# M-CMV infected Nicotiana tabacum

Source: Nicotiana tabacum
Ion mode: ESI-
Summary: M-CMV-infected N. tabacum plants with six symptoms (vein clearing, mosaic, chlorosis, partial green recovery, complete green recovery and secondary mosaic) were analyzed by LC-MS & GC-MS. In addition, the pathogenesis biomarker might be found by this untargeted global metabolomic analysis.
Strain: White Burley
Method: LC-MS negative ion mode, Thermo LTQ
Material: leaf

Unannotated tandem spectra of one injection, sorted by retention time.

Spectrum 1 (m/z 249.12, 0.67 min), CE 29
> 70 % | 144.78
30–70 % | 146.92,216.02
10–30 % | 146.20,164.94,204.87
≤ 10 % | 131.05,137.01,145.47,147.85,148.84,160.14,161.77,172.94,174.04,184.62,185.83,187.81,212.86,220.36,230.31,232.80

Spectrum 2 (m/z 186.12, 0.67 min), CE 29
> 70 % | 123.98,166.92
30–70 % | 146.95,148.02,165.90,167.97
10–30 % | 90.84,91.86,92.90,115.91,116.91,121.83,122.85,134.94,146.05,148.97,154.87
≤ 10 % | 88.82,89.81,124.85,135.80,153.86

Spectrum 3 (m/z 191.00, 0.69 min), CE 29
> 70 % | 128.75
10–30 % | 146.83
≤ 10 % | 172.92

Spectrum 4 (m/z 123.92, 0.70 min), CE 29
> 70 % | 61.64
30–70 % | 79.88
10–30 % | 79.22
≤ 10 % | 91.75,92.90,104.02,104.84,123.70

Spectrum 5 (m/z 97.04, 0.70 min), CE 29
> 70 % | 96.76
≤ 10 % | 52.78

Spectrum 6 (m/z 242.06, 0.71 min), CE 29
> 70 % | 223.85
30–70 % | 156.85,158.74,184.76,196.94,210.89,222.83,225.03,241.97
10–30 % | 130.97,182.93,214.37,214.98
≤ 10 % | 138.81,145.83,153.87,168.34,171.09,172.98,198.96,212.05,221.44

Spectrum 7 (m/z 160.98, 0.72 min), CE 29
> 70 % | 116.73

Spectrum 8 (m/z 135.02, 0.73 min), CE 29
> 70 % | 90.72,134.85
10–30 % | 88.74,116.87
≤ 10 % | 74.76,115.91

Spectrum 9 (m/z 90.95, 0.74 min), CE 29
> 70 % | 90.70
≤ 10 % | 88.84

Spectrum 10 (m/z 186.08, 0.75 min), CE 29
> 70 % | 167.89
30–70 % | 167.05
10–30 % | 91.89,123.89,146.96,147.89,165.96,168.94
≤ 10 % | 90.86,92.87,100.80,115.89,116.95,121.87,122.75,124.97,135.82,140.89,146.01,149.00,153.85,154.98

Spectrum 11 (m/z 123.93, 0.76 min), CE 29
> 70 % | 61.67,79.58
10–30 % | 123.86

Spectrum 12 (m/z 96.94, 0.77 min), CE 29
> 70 % | 96.81
≤ 10 % | 52.72
